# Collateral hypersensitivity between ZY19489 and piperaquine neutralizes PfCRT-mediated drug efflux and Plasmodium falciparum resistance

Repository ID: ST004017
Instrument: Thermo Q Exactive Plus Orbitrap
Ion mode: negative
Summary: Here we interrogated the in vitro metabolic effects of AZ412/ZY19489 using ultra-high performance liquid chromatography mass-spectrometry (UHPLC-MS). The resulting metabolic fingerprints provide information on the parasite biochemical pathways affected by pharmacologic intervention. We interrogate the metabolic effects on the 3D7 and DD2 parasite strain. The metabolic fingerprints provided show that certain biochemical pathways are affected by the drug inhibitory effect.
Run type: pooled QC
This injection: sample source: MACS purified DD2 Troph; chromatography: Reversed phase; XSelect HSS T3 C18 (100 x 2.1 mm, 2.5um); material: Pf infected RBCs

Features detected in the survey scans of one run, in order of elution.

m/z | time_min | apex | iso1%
279.019 | 17.91 | 7.5e4 | -
338.022 | 17.91 | 7.5e4 | -
298.147 | 17.91 | 6.3e4 | -
530.174 | 17.92 | 3.8e5 | 23
368.150 | 17.92 | 2.0e5 | -
367.154 | 17.92 | 1.3e5 | -
509.287 | 17.93 | 3.4e5 | 29
413.310 | 17.93 | 1.3e5 | -
282.135 | 17.94 | 3.2e5 | 18
370.146 | 17.94 | 1.9e5 | -
481.293 | 17.94 | 1.4e5 | 27
502.179 | 17.94 | 1.0e5 | -
280.114 | 17.94 | 9.3e4 | -
497.287 | 17.94 | 9.2e4 | -
539.334 | 17.94 | 8.8e4 | 34
485.324 | 17.94 | 6.6e4 | -
434.303 | 17.94 | 6.4e4 | -
441.334 | 17.95 | 4.3e5 | 25
385.271 | 17.95 | 2.9e5 | 27
288.163 | 17.95 | 2.4e5 | -
399.251 | 17.95 | 1.8e5 | 23
386.255 | 17.95 | 1.8e5 | 22
322.133 | 17.95 | 1.6e5 | -
467.277 | 17.95 | 1.5e5 | 26
483.308 | 17.95 | 1.2e5 | 31
459.308 | 17.95 | 1.2e5 | -
294.132 | 17.95 | 1.1e5 | -
513.318 | 17.95 | 8.1e4 | -
507.288 | 17.95 | 8.1e4 | -
553.350 | 17.95 | 8.0e4 | -
355.297 | 17.95 | 7.3e4 | -
386.219 | 17.95 | 6.6e4 | -
359.165 | 17.96 | 6.1e5 | -
270.135 | 17.96 | 5.3e5 | 13
404.169 | 17.96 | 4.0e5 | 9
403.172 | 17.96 | 3.7e5 | 10
424.091 | 17.96 | 3.6e5 | 15
278.117 | 17.96 | 3.2e5 | -
473.324 | 17.96 | 3.2e5 | 26
400.235 | 17.96 | 2.9e5 | 25
527.407 | 17.96 | 2.4e5 | 33
413.303 | 17.96 | 2.3e5 | -
450.298 | 17.96 | 2.1e5 | 26
610.318 | 17.96 | 2.0e5 | -
439.282 | 17.96 | 1.9e5 | 32
611.314 | 17.96 | 1.8e5 | 31
509.324 | 17.96 | 1.8e5 | 28
345.189 | 17.96 | 1.7e5 | -
374.178 | 17.96 | 1.7e5 | -
262.122 | 17.96 | 1.6e5 | -
373.181 | 17.96 | 1.5e5 | -
511.339 | 17.96 | 1.5e5 | 21
467.313 | 17.96 | 1.4e5 | 27
324.122 | 17.96 | 1.3e5 | -
454.328 | 17.96 | 1.3e5 | 20
402.176 | 17.96 | 1.2e5 | -
466.329 | 17.96 | 1.1e5 | -
567.307 | 17.96 | 1.1e5 | 24
369.149 | 17.96 | 1.0e5 | -
327.193 | 17.96 | 1.0e5 | -
555.329 | 17.96 | 8.8e4 | -
524.371 | 17.96 | 7.8e4 | -
335.165 | 17.96 | 7.4e4 | -
429.278 | 17.96 | 7.4e4 | -
425.266 | 17.96 | 7.1e4 | -
609.322 | 17.96 | 7.1e4 | -
552.439 | 17.96 | 6.9e4 | -
372.903 | 17.96 | 6.8e4 | -
512.334 | 17.96 | 6.6e4 | -
427.282 | 17.96 | 6.5e4 | -
523.339 | 17.97 | 1.5e5 | -
336.161 | 17.97 | 1.4e5 | 20
494.324 | 17.97 | 1.2e5 | 28
468.344 | 17.97 | 9.6e4 | -
520.292 | 17.97 | 8.4e4 | -
541.350 | 17.97 | 7.4e4 | -
566.311 | 17.97 | 6.9e4 | -
330.177 | 17.98 | 3.9e5 | 15
439.319 | 17.98 | 2.5e5 | 27
290.158 | 17.98 | 1.7e5 | -
522.355 | 17.98 | 1.6e5 | 25
358.169 | 17.98 | 1.2e5 | -
484.340 | 17.98 | 1.1e5 | 40
284.104 | 17.98 | 9.1e4 | -
540.366 | 17.98 | 6.9e4 | -
256.119 | 17.99 | 2.9e5 | 13
346.185 | 17.99 | 2.8e5 | 18
423.287 | 17.99 | 2.6e5 | -
566.454 | 17.99 | 2.4e5 | 30
471.344 | 17.99 | 1.1e5 | -
334.174 | 17.99 | 1.1e5 | -
307.239 | 17.99 | 9.6e4 | -
526.386 | 17.99 | 8.9e4 | 31
497.324 | 17.99 | 8.3e4 | -
495.308 | 17.99 | 8.2e4 | -
453.317 | 17.99 | 7.6e4 | -
441.298 | 17.99 | 7.0e4 | -
483.344 | 17.99 | 6.9e4 | -
437.303 | 17.99 | 6.7e4 | -
471.308 | 18.00 | 1.6e5 | 26
636.497 | 18.00 | 1.4e5 | 49
257.151 | 18.00 | 7.5e4 | -
612.655 | 18.00 | 6.5e4 | -
409.344 | 18.01 | 8.7e4 | -
424.290 | 18.02 | 8.3e4 | -
469.365 | 18.03 | 1.5e5 | 29
296.260 | 18.03 | 1.2e5 | 20
294.244 | 18.03 | 8.4e4 | -
290.198 | 18.03 | 6.8e4 | -
442.206 | 18.03 | 6.7e4 | -
300.219 | 18.04 | 8.7e4 | -
326.215 | 18.04 | 6.7e4 | -
507.345 | 18.05 | 3.0e5 | 29
370.223 | 18.05 | 1.3e5 | 17
275.075 | 18.06 | 1.3e5 | -
254.104 | 18.06 | 9.9e4 | -
403.297 | 18.06 | 8.1e4 | 34
273.171 | 18.06 | 6.6e4 | -
465.298 | 18.07 | 9.4e4 | 23
356.281 | 18.07 | 8.8e4 | -
398.032 | 18.08 | 3.2e5 | 10
321.154 | 18.08 | 1.5e5 | -
286.130 | 18.08 | 1.3e5 | -
306.193 | 18.08 | 1.3e5 | -
335.147 | 18.08 | 1.2e5 | -
488.288 | 18.08 | 9.0e4 | -
301.177 | 18.08 | 6.4e4 | -
432.261 | 18.08 | 6.4e4 | -
316.169 | 18.09 | 1.1e5 | 26
347.181 | 18.09 | 9.3e4 | -
318.156 | 18.09 | 8.7e4 | -
276.182 | 18.09 | 8.1e4 | -
320.158 | 18.09 | 6.7e4 | -
264.161 | 18.11 | 3.2e5 | 16
324.182 | 18.11 | 2.5e5 | 17
293.115 | 18.11 | 2.2e5 | 14
284.151 | 18.11 | 1.8e5 | 16
361.264 | 18.11 | 1.0e5 | -
271.130 | 18.12 | 1.1e5 | -
373.235 | 18.12 | 9.1e4 | -
509.360 | 18.14 | 1.7e5 | 31
284.115 | 18.14 | 1.1e5 | -
254.159 | 18.14 | 9.6e4 | -
318.185 | 18.15 | 2.3e5 | 22
252.088 | 18.15 | 1.8e5 | 13
300.146 | 18.15 | 1.0e5 | -
293.140 | 18.16 | 2.3e5 | 16
258.127 | 18.17 | 6.4e4 | -
310.239 | 18.18 | 1.4e5 | 20
343.261 | 18.19 | 4.6e5 | 19
282.244 | 18.19 | 2.9e5 | 18
340.250 | 18.19 | 1.0e5 | -
329.245 | 18.19 | 7.6e4 | -
318.148 | 18.19 | 7.3e4 | -
345.276 | 18.21 | 1.3e5 | -
405.283 | 18.22 | 5.0e5 | 14
382.258 | 18.22 | 7.2e4 | -
404.287 | 18.22 | 6.6e4 | -
299.271 | 18.23 | 3.3e5 | 18
328.286 | 18.23 | 7.5e4 | -
301.214 | 18.24 | 2.6e5 | 18
291.171 | 18.24 | 9.8e4 | -
427.318 | 18.24 | 8.7e4 | -
316.177 | 18.25 | 3.5e5 | 18
326.234 | 18.25 | 1.9e5 | 22
359.256 | 18.25 | 1.9e5 | -
370.224 | 18.25 | 1.9e5 | 22
567.475 | 18.25 | 1.3e5 | 36
254.104 | 18.25 | 1.1e5 | -
517.422 | 18.25 | 1.1e5 | 39
529.422 | 18.25 | 8.6e4 | -
583.470 | 18.25 | 8.5e4 | 33
269.151 | 18.25 | 7.9e4 | -
336.195 | 18.25 | 7.0e4 | -
388.292 | 18.26 | 1.5e5 | -
418.276 | 18.26 | 1.2e5 | -
584.538 | 18.26 | 1.2e5 | 37
541.422 | 18.26 | 1.0e5 | 39
352.247 | 18.26 | 8.5e4 | -
457.365 | 18.26 | 8.4e4 | -
417.280 | 18.26 | 8.3e4 | -
458.349 | 18.26 | 8.2e4 | -
252.197 | 18.26 | 6.9e4 | -
531.438 | 18.26 | 6.6e4 | -
499.448 | 18.26 | 6.6e4 | -
366.263 | 18.27 | 5.3e5 | 21
443.386 | 18.27 | 2.4e5 | 30
380.248 | 18.27 | 2.3e5 | 18
360.240 | 18.27 | 1.9e5 | -
511.412 | 18.27 | 1.7e5 | 32
285.259 | 18.27 | 1.6e5 | -
404.300 | 18.27 | 1.5e5 | 18
591.508 | 18.27 | 1.4e5 | 42
344.281 | 18.27 | 1.3e5 | -
542.454 | 18.27 | 1.1e5 | 31
527.407 | 18.27 | 1.0e5 | 36
403.304 | 18.27 | 8.0e4 | -
581.454 | 18.27 | 7.7e4 | -
330.265 | 18.27 | 7.6e4 | -
462.283 | 18.27 | 7.2e4 | -
301.177 | 18.27 | 6.7e4 | -
428.313 | 18.28 | 3.0e5 | 25
404.227 | 18.28 | 1.7e5 | 21
543.438 | 18.28 | 1.1e5 | -
319.138 | 18.28 | 9.3e4 | -
351.266 | 18.29 | 4.8e5 | 22
317.208 | 18.29 | 2.8e5 | 17
351.033 | 18.29 | 1.1e5 | -
321.153 | 18.29 | 9.8e4 | -
403.231 | 18.29 | 8.1e4 | -
259.122 | 18.29 | 7.6e4 | -
432.219 | 18.29 | 6.5e4 | -
541.350 | 18.30 | 2.5e5 | 29
527.443 | 18.30 | 2.2e5 | 37
318.192 | 18.30 | 1.1e5 | -
541.386 | 18.30 | 1.1e5 | -
508.412 | 18.30 | 1.0e5 | -
278.154 | 18.30 | 9.1e4 | -
439.282 | 18.30 | 8.4e4 | -
553.459 | 18.30 | 7.6e4 | -
339.182 | 18.30 | 7.5e4 | -
431.223 | 18.30 | 6.5e4 | -
348.201 | 18.31 | 4.3e5 | 14
485.324 | 18.31 | 3.6e5 | 27
353.049 | 18.31 | 2.5e5 | 24
497.433 | 18.31 | 2.4e5 | 26
466.329 | 18.31 | 2.2e5 | 28
347.205 | 18.31 | 2.0e5 | -
522.355 | 18.31 | 1.6e5 | 32
485.360 | 18.31 | 1.1e5 | -
376.193 | 18.31 | 6.9e4 | -
513.428 | 18.32 | 6.2e5 | 31
347.168 | 18.32 | 4.4e5 | 12
485.287 | 18.32 | 1.8e5 | 27
447.298 | 18.32 | 1.6e5 | 29
376.157 | 18.32 | 1.4e5 | -
471.308 | 18.32 | 1.2e5 | 29
471.344 | 18.32 | 1.1e5 | -
375.160 | 18.32 | 1.0e5 | -
255.124 | 18.32 | 9.4e4 | -
259.122 | 18.32 | 9.1e4 | -
420.164 | 18.32 | 7.3e4 | -
357.162 | 18.32 | 6.5e4 | -
419.167 | 18.32 | 6.5e4 | -
398.177 | 18.32 | 6.5e4 | -
264.138 | 18.33 | 8.7e4 | -
399.173 | 18.33 | 6.8e4 | -
484.304 | 18.35 | 2.0e5 | 26
565.459 | 18.35 | 1.5e5 | 31
295.155 | 18.35 | 9.7e4 | -
314.270 | 18.35 | 6.6e4 | -
316.169 | 18.36 | 1.3e5 | -
465.309 | 18.36 | 1.2e5 | -
273.191 | 18.36 | 8.2e4 | -
453.370 | 18.36 | 7.4e4 | -
347.181 | 18.37 | 1.8e5 | -
348.159 | 18.37 | 6.8e4 | -
299.234 | 18.38 | 1.2e5 | -
329.170 | 18.38 | 1.2e5 | -
331.186 | 18.38 | 6.6e4 | -
297.182 | 18.40 | 1.5e5 | -
323.162 | 18.41 | 8.0e4 | -
287.198 | 18.42 | 1.4e5 | -
298.943 | 18.43 | 5.3e5 | -
468.308 | 18.43 | 4.3e5 | 25
480.345 | 18.43 | 2.5e5 | 31
455.313 | 18.44 | 6.0e5 | 29
450.298 | 18.44 | 5.6e5 | 26
525.355 | 18.44 | 5.5e5 | 30
507.344 | 18.44 | 3.6e5 | 26
540.366 | 18.44 | 1.8e5 | 34
457.329 | 18.44 | 1.4e5 | 35
454.329 | 18.44 | 1.0e5 | -
493.329 | 18.44 | 9.6e4 | 29
256.228 | 18.44 | 9.3e4 | -
452.314 | 18.44 | 8.9e4 | -
481.292 | 18.44 | 8.8e4 | -
415.210 | 18.44 | 7.4e4 | -
284.104 | 18.44 | 6.5e4 | -
459.308 | 18.44 | 6.4e4 | -
360.162 | 18.45 | 6.2e5 | 13
308.148 | 18.45 | 5.6e5 | 16
359.166 | 18.45 | 4.6e5 | 9
456.308 | 18.45 | 4.5e5 | 23
284.151 | 18.45 | 3.9e5 | 14
403.173 | 18.45 | 2.8e5 | -
449.303 | 18.45 | 2.8e5 | 24
404.169 | 18.45 | 2.6e5 | -
330.177 | 18.45 | 2.5e5 | -
424.092 | 18.45 | 2.4e5 | -
469.293 | 18.45 | 2.2e5 | 25
473.324 | 18.45 | 1.8e5 | -
485.341 | 18.45 | 1.7e5 | 26
374.177 | 18.45 | 1.6e5 | -
524.371 | 18.45 | 1.6e5 | 32
400.235 | 18.45 | 1.5e5 | 25
511.339 | 18.45 | 1.5e5 | 29
539.334 | 18.45 | 1.4e5 | 34
610.318 | 18.45 | 1.3e5 | -
611.314 | 18.45 | 1.3e5 | -
373.181 | 18.45 | 1.3e5 | -
282.135 | 18.45 | 1.2e5 | -
499.303 | 18.45 | 1.2e5 | -
527.371 | 18.45 | 1.2e5 | 31
497.324 | 18.45 | 1.2e5 | -
358.170 | 18.45 | 1.2e5 | -
484.339 | 18.45 | 1.1e5 | -
427.355 | 18.45 | 1.1e5 | 28
533.394 | 18.45 | 9.8e4 | -
402.177 | 18.45 | 9.4e4 | -
324.122 | 18.45 | 9.2e4 | -
386.255 | 18.45 | 8.8e4 | -
482.360 | 18.45 | 8.3e4 | -
330.172 | 18.45 | 8.2e4 | -
495.308 | 18.45 | 7.9e4 | -
508.340 | 18.45 | 7.6e4 | -
552.402 | 18.45 | 7.5e4 | -
566.454 | 18.45 | 7.4e4 | -
761.618 | 18.45 | 6.6e4 | -
510.355 | 18.45 | 6.4e4 | -
336.161 | 18.45 | 6.4e4 | -
338.271 | 18.46 | 4.5e5 | 23
523.339 | 18.46 | 3.0e5 | 31
485.324 | 18.46 | 2.0e5 | 26
529.349 | 18.46 | 1.1e5 | -
509.324 | 18.46 | 1.0e5 | -
284.268 | 18.46 | 1.0e5 | -
262.122 | 18.46 | 9.6e4 | -
553.350 | 18.46 | 8.4e4 | -
452.266 | 18.47 | 4.6e5 | 27
526.386 | 18.47 | 1.1e5 | 33
399.360 | 18.47 | 9.4e4 | -
483.308 | 18.47 | 7.0e4 | -
294.132 | 18.47 | 6.6e4 | -
434.303 | 18.48 | 3.0e5 | 26
470.324 | 18.48 | 1.6e5 | 28
537.355 | 18.48 | 1.1e5 | -
495.345 | 18.49 | 4.0e5 | 26
538.387 | 18.49 | 1.1e5 | 32
303.193 | 18.49 | 1.0e5 | -
497.360 | 18.49 | 1.0e5 | -
538.350 | 18.49 | 8.8e4 | -
267.172 | 18.50 | 2.1e5 | 16
489.295 | 18.50 | 1.2e5 | -
356.187 | 18.50 | 7.4e4 | -
364.196 | 18.51 | 1.5e5 | -
352.286 | 18.51 | 7.4e4 | -
483.345 | 18.52 | 2.5e5 | 24
481.329 | 18.52 | 2.1e5 | 23
260.151 | 18.52 | 1.9e5 | -
340.177 | 18.52 | 1.1e5 | -
322.164 | 18.52 | 1.1e5 | -
364.160 | 18.52 | 9.7e4 | -
363.200 | 18.52 | 7.8e4 | -
344.193 | 18.53 | 6.4e4 | -
345.189 | 18.54 | 5.3e5 | 11
455.350 | 18.54 | 2.4e5 | 25
555.330 | 18.54 | 1.6e5 | -
321.182 | 18.54 | 1.4e5 | -
555.366 | 18.54 | 9.3e4 | -
260.187 | 18.54 | 9.2e4 | -
466.282 | 18.54 | 8.2e4 | -
430.204 | 18.54 | 7.9e4 | -
402.212 | 18.55 | 4.4e5 | 17
441.334 | 18.55 | 3.3e5 | 25
401.216 | 18.55 | 2.0e5 | -
252.124 | 18.55 | 1.8e5 | -
278.153 | 18.55 | 1.5e5 | -
356.281 | 18.55 | 1.2e5 | -
539.371 | 18.55 | 1.0e5 | -
499.449 | 18.55 | 7.2e4 | -
359.183 | 18.55 | 6.8e4 | -
593.382 | 18.56 | 1.8e5 | 35
328.286 | 18.56 | 1.7e5 | 24
362.198 | 18.56 | 1.5e5 | -
406.280 | 18.56 | 1.1e5 | -
250.158 | 18.56 | 8.8e4 | -
264.124 | 18.56 | 6.4e4 | -
495.326 | 18.56 | 6.4e4 | -
453.443 | 18.57 | 2.2e5 | 28
525.409 | 18.57 | 1.3e5 | -
271.167 | 18.57 | 1.1e5 | -
306.185 | 18.57 | 9.0e4 | -
292.156 | 18.57 | 7.2e4 | -
252.197 | 18.58 | 2.6e5 | 17
369.276 | 18.58 | 2.6e5 | 23
367.297 | 18.58 | 2.3e5 | 23
481.310 | 18.58 | 2.0e5 | 28
358.278 | 18.58 | 1.6e5 | -
348.182 | 18.58 | 1.6e5 | 22
331.180 | 18.58 | 1.4e5 | -
327.266 | 18.58 | 1.3e5 | -
333.196 | 18.58 | 1.3e5 | -
307.239 | 18.58 | 1.1e5 | -
312.146 | 18.58 | 9.5e4 | -
320.151 | 18.58 | 8.1e4 | -
314.179 | 18.58 | 7.3e4 | -
354.157 | 18.58 | 6.4e4 | -
445.321 | 18.58 | 6.3e4 | -
353.282 | 18.59 | 5.5e5 | 21
